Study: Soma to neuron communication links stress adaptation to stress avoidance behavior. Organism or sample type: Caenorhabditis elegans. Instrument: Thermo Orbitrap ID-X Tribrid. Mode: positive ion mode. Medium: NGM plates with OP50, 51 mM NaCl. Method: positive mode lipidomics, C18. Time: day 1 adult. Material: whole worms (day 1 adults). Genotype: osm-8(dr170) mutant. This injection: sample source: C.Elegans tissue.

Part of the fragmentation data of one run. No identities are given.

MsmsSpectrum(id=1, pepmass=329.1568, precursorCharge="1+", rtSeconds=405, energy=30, msms={59.0603: 65, 109.9859: 51, 123.0622: 53, 271.2732: 49, 329.1594: 100})

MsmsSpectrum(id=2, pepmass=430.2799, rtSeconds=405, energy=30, msms={88.1120: 100, 104.2476: 30, 130.8062: 41, 344.8413: 38})

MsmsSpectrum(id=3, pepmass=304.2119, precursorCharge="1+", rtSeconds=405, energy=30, msms={51.5148: 100, 51.9395: 92, 63.6085: 92, 65.2978: 79, 116.2391: 99, 179.1833: 79, 228.8681: 98})

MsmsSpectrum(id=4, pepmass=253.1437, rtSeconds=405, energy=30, msms={54.0018: 82, 115.0752: 100, 118.0500: 89, 217.8397: 93})

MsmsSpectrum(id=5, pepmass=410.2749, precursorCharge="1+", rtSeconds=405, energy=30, msms={183.5725: 94, 219.6327: 95, 335.9165: 100})

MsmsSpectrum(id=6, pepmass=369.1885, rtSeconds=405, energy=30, msms={82.0558: 83, 87.6822: 80, 100.8050: 89, 148.4695: 100, 216.4330: 80, 285.6172: 82})

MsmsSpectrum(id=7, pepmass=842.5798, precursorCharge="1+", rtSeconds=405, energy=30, msms={101.2080: 7, 184.0733: 100, 659.4614: 17, 783.4564: 12})

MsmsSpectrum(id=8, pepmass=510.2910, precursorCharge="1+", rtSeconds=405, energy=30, msms={59.9125: 88, 73.9606: 74, 88.1125: 92, 97.0642: 81, 236.0527: 100, 343.8561: 98})

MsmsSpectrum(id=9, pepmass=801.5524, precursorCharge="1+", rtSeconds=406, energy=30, msms={184.0732: 16, 219.1744: 100, 220.1776: 4})

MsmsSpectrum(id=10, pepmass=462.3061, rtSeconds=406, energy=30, msms={52.0612: 32, 59.0604: 28, 74.0961: 38, 88.1122: 100, 102.1279: 41, 121.9142: 31, 129.9304: 33, 159.0646: 30, 440.5260: 37})

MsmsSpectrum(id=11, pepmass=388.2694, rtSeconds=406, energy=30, msms={59.0602: 20, 88.1117: 100, 112.9678: 15, 162.1210: 13})

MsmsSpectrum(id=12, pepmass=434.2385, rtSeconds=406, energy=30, msms={59.0605: 35, 74.0962: 43, 88.1119: 100, 183.0999: 28, 207.8735: 27, 311.9464: 27})

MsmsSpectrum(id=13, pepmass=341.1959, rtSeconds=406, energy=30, msms={78.4986: 49, 89.4945: 42, 102.8939: 58, 202.7918: 45, 209.0784: 100})

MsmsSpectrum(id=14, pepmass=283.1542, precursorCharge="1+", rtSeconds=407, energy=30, msms={65.0974: 97, 66.9464: 91, 121.0164: 100, 146.9447: 80})

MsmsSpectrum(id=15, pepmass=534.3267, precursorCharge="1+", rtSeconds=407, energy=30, msms={59.0603: 96, 88.1122: 100, 99.0436: 84, 124.9847: 67, 130.1250: 65})

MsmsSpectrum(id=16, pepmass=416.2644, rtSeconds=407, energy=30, msms={59.0602: 32, 88.1118: 100, 154.9439: 30, 198.8431: 28})

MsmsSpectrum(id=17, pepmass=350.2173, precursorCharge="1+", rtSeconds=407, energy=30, msms={51.6428: 90, 67.7856: 85, 73.5714: 100, 106.1950: 84, 110.9084: 75, 113.8978: 77, 157.6608: 84, 338.7676: 84})

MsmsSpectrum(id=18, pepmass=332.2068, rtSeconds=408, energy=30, msms={88.1122: 100, 97.0647: 70, 168.8191: 75, 169.0859: 99})

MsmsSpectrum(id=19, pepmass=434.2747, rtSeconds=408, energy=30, msms={74.5746: 21, 88.1122: 100, 208.3902: 25, 223.3889: 25, 265.1524: 23})

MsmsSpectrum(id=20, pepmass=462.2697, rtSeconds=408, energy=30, msms={59.0605: 44, 88.1121: 100, 97.0647: 39, 101.0590: 47, 102.1277: 80, 109.1012: 47, 159.0651: 41, 261.9771: 34, 457.3454: 32})

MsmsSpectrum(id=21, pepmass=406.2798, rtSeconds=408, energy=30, msms={73.0926: 37, 88.1120: 100, 95.0483: 38, 170.0204: 41, 214.9795: 38, 327.6716: 42})

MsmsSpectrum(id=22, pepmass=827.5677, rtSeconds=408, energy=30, msms={124.9999: 2, 184.0732: 100, 185.0765: 11, 219.1745: 4})

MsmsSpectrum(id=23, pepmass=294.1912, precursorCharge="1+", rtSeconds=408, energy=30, msms={55.1668: 67, 62.3350: 75, 81.0126: 100, 88.5104: 87, 234.5542: 76, 286.1181: 74})

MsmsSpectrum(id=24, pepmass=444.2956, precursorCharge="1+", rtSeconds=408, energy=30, msms={74.0966: 42, 88.1119: 100, 108.0728: 34, 128.8430: 34})

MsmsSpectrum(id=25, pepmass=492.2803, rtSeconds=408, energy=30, msms={59.0603: 67, 88.1120: 41, 102.1275: 100, 117.9474: 28, 126.9050: 31, 326.0518: 27, 465.3992: 33})

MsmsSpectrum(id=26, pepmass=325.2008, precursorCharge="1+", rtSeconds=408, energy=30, msms={58.6588: 74, 97.7916: 100, 121.1023: 79, 251.3341: 75})

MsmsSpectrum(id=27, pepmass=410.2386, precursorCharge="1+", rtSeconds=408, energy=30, msms={55.6542: 95, 78.4411: 92, 106.6837: 88, 126.4673: 94, 194.7011: 89, 226.9606: 100})

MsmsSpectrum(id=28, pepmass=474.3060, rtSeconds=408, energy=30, msms={88.1121: 100, 92.9250: 33, 102.1271: 34, 110.0274: 29, 441.7760: 32})

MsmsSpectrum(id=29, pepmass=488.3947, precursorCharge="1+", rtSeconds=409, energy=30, msms={52.2887: 26, 63.0601: 25, 88.1119: 100, 102.1278: 32, 122.6519: 27, 201.6673: 29, 298.5708: 27, 331.6078: 27})

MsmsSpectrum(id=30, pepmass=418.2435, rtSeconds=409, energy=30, msms={58.9744: 36, 59.5727: 31, 61.5840: 35, 65.4068: 29, 81.6797: 30, 88.1120: 100, 89.3072: 36, 108.8333: 30})

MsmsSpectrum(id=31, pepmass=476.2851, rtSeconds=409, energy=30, msms={59.0603: 42, 88.1119: 100, 107.9570: 33, 363.8328: 36, 448.8827: 36})

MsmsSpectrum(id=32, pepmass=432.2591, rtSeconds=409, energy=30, msms={59.0602: 26, 74.0966: 19, 88.1117: 100, 104.0881: 16})

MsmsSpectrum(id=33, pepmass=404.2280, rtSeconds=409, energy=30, msms={59.0604: 45, 88.1121: 100, 97.0643: 34, 123.0806: 44, 221.0227: 38})

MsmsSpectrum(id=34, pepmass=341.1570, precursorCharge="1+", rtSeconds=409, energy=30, msms={65.0689: 73, 71.0663: 63, 209.0785: 100, 323.9008: 63, 341.1534: 85})

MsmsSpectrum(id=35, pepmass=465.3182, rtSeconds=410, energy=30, msms={52.3056: 38, 59.0604: 40, 59.2098: 44, 62.6740: 40, 71.4814: 38, 81.8133: 39, 87.4901: 37, 108.4144: 45, 203.4315: 45, 465.3148: 100})

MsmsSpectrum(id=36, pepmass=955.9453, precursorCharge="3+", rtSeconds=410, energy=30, msms={202.1067: 17, 216.1229: 27, 284.1870: 8, 285.1807: 12, 485.2840: 12, 533.3347: 7, 884.5721: 7, 955.9490: 100, 1284.8267: 10, 1341.8323: 7})

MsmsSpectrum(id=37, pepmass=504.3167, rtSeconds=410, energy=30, msms={59.0603: 41, 88.1119: 100, 99.0438: 34, 102.1279: 43, 123.0809: 26})

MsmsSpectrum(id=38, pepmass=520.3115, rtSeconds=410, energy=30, msms={73.2443: 32, 81.3401: 33, 88.1119: 100, 106.4551: 34, 108.6508: 33, 205.4276: 40, 227.8233: 39, 252.3463: 31})

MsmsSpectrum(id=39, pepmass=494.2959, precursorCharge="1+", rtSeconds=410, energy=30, msms={54.0614: 58, 83.1022: 54, 88.1125: 100, 221.1170: 58, 427.0649: 57, 427.1462: 59, 446.1187: 64})

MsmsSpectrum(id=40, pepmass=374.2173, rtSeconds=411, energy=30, msms={74.0962: 48, 88.1119: 100, 89.9308: 40, 102.1275: 39, 271.9337: 35, 286.2797: 35})

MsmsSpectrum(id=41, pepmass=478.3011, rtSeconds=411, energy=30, msms={59.0605: 17, 88.1120: 100, 97.0649: 12, 99.0440: 11})

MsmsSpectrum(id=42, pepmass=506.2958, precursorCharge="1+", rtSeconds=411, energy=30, msms={60.0701: 21, 88.1119: 100, 126.0791: 20, 329.4060: 20, 360.1789: 21, 398.0883: 25})

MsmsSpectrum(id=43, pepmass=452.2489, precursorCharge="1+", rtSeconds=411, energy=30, msms={89.0600: 54, 95.8615: 54, 133.0859: 100, 198.8365: 50, 233.7338: 52, 291.9751: 53, 309.8408: 56, 314.6854: 60})

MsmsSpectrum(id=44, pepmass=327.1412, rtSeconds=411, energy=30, msms={79.8233: 100, 84.8029: 98, 191.3576: 95})

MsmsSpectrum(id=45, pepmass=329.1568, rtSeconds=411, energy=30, msms={54.2747: 57, 54.3473: 58, 63.3672: 61, 101.5635: 75, 102.5640: 57, 127.5740: 54, 169.5898: 55, 229.2945: 58, 255.1221: 59, 329.1560: 100})

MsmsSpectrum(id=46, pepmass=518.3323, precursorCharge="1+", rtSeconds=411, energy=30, msms={59.0605: 70, 88.1121: 100, 190.0195: 49, 203.8373: 59, 285.2179: 50})

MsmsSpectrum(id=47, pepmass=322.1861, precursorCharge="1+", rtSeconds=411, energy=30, msms={90.8870: 90, 146.8106: 100, 220.7746: 86, 295.1445: 86})

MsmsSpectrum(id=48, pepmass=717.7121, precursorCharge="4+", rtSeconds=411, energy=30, msms={202.1078: 41, 216.1232: 42, 284.1870: 29, 284.6836: 29, 285.1829: 34, 485.2883: 33, 663.9337: 26, 717.7106: 100, 860.0536: 22, 894.5580: 25})

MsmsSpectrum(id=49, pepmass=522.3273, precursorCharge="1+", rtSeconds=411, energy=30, msms={87.8103: 44, 88.1121: 100, 98.7789: 54, 128.1776: 51, 144.5260: 55, 299.1723: 53, 392.8411: 51})

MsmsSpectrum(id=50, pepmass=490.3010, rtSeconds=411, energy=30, msms={88.1120: 100, 137.8919: 20, 189.1861: 22})

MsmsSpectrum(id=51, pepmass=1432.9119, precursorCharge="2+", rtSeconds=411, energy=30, msms={202.1076: 25, 216.1231: 24, 285.1812: 31, 298.2028: 19, 367.2592: 19, 385.2702: 17, 485.2848: 11, 499.2999: 13, 1184.2472: 12, 1432.9240: 100})

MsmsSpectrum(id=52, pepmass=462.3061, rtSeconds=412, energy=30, msms={59.0604: 59, 88.1120: 100, 95.0854: 42, 99.0438: 46, 102.1275: 79, 136.8388: 45, 218.9494: 49})

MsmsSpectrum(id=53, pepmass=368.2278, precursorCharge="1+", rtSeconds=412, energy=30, msms={50.7624: 87, 94.0375: 99, 237.4885: 89, 344.9967: 98, 351.4387: 100})

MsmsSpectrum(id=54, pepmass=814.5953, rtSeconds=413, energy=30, msms={86.0963: 4, 124.9995: 2, 184.0733: 100, 185.0761: 1})

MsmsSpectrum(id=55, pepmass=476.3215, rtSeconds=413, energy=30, msms={59.0603: 59, 71.9723: 44, 88.1121: 100, 97.0648: 65, 194.9692: 46, 341.8093: 47, 348.2167: 42})

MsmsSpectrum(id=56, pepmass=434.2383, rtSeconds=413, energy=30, msms={74.0970: 35, 74.8771: 26, 88.1121: 100, 220.2674: 25})

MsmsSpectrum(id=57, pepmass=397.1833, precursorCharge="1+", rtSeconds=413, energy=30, msms={59.8923: 83, 103.5167: 79, 110.6861: 78, 171.3891: 81, 209.0792: 100, 212.9816: 78, 274.3509: 72})

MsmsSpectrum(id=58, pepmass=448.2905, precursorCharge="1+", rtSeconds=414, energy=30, msms={53.9427: 12, 88.1119: 100, 102.1275: 14, 183.1314: 14})

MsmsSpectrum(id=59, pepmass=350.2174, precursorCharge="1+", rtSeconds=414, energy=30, msms={50.3861: 85, 56.4729: 88, 99.0439: 99, 109.3144: 85, 119.5498: 92, 123.0814: 94, 179.2550: 87, 253.8121: 100})

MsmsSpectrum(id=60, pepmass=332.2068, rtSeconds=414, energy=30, msms={55.0893: 56, 78.6224: 56, 88.1119: 100, 108.1930: 54, 116.3426: 63, 169.0870: 93, 204.1935: 63, 267.5744: 69})
